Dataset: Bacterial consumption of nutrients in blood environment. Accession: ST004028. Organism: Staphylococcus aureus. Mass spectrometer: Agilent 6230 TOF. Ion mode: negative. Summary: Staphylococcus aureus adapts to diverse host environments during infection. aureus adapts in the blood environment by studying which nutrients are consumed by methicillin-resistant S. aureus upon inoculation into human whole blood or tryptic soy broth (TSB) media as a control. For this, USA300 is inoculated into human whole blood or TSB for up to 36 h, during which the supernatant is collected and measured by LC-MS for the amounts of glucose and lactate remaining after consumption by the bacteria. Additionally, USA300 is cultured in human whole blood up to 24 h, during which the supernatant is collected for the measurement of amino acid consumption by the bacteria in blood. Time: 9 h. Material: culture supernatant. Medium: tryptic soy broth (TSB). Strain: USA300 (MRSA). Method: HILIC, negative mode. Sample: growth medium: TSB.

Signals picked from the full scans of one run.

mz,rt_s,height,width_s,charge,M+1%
340.081,719,5.3e3,4,-,-
138.866,719,5.2e3,19,-,-
182.859,720,1.4e4,12,-,-
778.481,720,1.1e4,14,1,45
136.867,721,1.7e4,11,-,-
240.854,722,1.1e4,33,-,-
388.183,722,8.8e3,13,-,-
184.857,722,5.9e3,12,-,-
174.955,723,3.0e4,14,-,-
760.398,723,1.9e4,13,1,50
164.932,723,1.7e4,8,-,-
242.942,723,9.3e3,15,-,-
242.149,723,6.1e3,15,-,-
173.926,723,5.9e3,15,-,-
115.920,723,5.3e3,45,-,-
126.880,724,9.0e3,10,-,-
187.860,724,7.1e3,33,-,-
378.917,724,7.1e3,50,-,-
238.857,725,1.7e4,34,-,-
232.918,725,6.9e3,12,-,-
166.924,725,6.1e3,18,-,-
402.198,726,3.4e4,16,-,-
519.269,726,1.7e4,15,-,-
551.279,726,9.7e3,14,-,-
647.335,726,8.1e3,11,-,-
63.985,726,6.4e3,11,-,-
128.877,726,5.8e3,16,-,-
510.097,726,5.5e3,10,-,-
837.414,726,5.4e3,10,-,-
541.252,727,1.3e4,14,1,35
384.224,728,3.9e4,13,1,23
800.430,728,2.1e4,13,1,45
498.215,728,1.4e4,13,1,30
748.311,728,9.7e3,7,-,-
606.281,728,7.8e3,34,1,54
521.264,728,7.4e3,11,1,36
452.212,728,7.2e3,13,-,-
111.868,728,6.5e3,4,-,-
619.268,728,5.3e3,13,-,-
237.983,729,4.1e4,47,1,12
